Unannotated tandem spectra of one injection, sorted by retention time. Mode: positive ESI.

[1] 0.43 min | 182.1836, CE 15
peaks = [(182.184,1.00),(84.985,0.34),(98.970,0.33),(100.103,0.23),(101.109,0.23),(83.078,0.18),(103.013,0.08)]

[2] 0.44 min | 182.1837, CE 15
peaks = [(182.183,1.00),(158.869,0.44),(100.964,0.32),(83.076,0.29),(140.063,0.27),(101.107,0.23),(101.943,0.22),(137.103,0.19),(115.049,0.16),(100.103,0.14)]

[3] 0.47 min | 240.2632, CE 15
peaks = [(240.265,1.00),(85.076,0.11),(134.064,0.10),(116.939,0.09),(84.071,0.06),(226.038,0.04)]

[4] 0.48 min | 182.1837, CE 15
peaks = [(182.184,1.00),(100.105,0.20),(142.103,0.17),(137.099,0.11),(81.063,0.09),(147.093,0.08),(119.978,0.05),(110.076,0.05),(124.017,0.05),(127.034,0.05),(98.967,0.04)]

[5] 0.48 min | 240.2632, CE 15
peaks = [(240.264,1.00),(98.967,0.06),(84.072,0.04),(107.079,0.04),(158.969,0.04),(184.038,0.03),(158.092,0.02),(190.995,0.02),(166.048,0.02),(162.117,0.02),(198.117,0.02),(153.056,0.02),(112.068,0.01),(163.966,0.01),(185.018,0.01),(134.932,0.01),(149.006,0.01),(183.186,0.01),(187.100,0.01),(213.031,0.01)]

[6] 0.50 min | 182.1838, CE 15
peaks = [(182.185,1.00),(83.077,0.19),(101.943,0.19),(122.071,0.18),(98.968,0.15),(55.047,0.14),(158.085,0.10),(168.151,0.08),(97.092,0.07),(147.044,0.05),(153.961,0.05)]

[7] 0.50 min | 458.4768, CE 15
peaks = [(458.476,1.00),(366.411,0.34),(212.232,0.19),(367.410,0.12),(91.047,0.04),(198.214,0.03),(375.261,0.02),(268.296,0.01),(213.238,0.01),(369.414,0.01),(401.196,0.01),(341.016,0.01),(199.221,0.01),(212.855,0.01),(285.887,0.01),(368.419,0.01),(266.998,0.01),(367.000,0.01),(386.802,0.01),(366.390,0.01),(375.748,0.01),(327.069,0.01)]

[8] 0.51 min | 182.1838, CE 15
peaks = [(182.183,1.00),(124.017,0.24),(83.016,0.16),(165.089,0.12),(135.005,0.06),(102.961,0.06),(82.990,0.05)]

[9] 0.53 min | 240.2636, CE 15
peaks = [(240.262,1.00),(119.077,0.09),(158.977,0.08),(98.969,0.06),(184.020,0.05),(153.133,0.04),(164.074,0.04),(174.001,0.04),(224.101,0.03),(63.080,0.03),(145.828,0.02),(143.176,0.02)]

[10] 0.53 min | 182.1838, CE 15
peaks = [(182.184,1.00),(83.077,0.47),(98.967,0.29),(98.970,0.20),(143.029,0.20),(143.076,0.18),(124.015,0.16),(155.058,0.10),(178.071,0.10),(135.091,0.08),(102.959,0.07)]

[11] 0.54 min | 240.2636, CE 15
peaks = [(240.264,1.00),(98.968,0.03),(170.049,0.03),(84.072,0.03),(185.032,0.02),(158.972,0.02),(53.038,0.02),(99.921,0.02),(166.801,0.02)]

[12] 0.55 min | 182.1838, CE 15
peaks = [(182.183,1.00),(98.968,0.92),(143.066,0.36),(100.103,0.33),(83.078,0.32),(124.019,0.30),(102.959,0.29),(102.998,0.24),(168.152,0.19)]

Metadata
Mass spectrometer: Waters SYNAPT G2-S
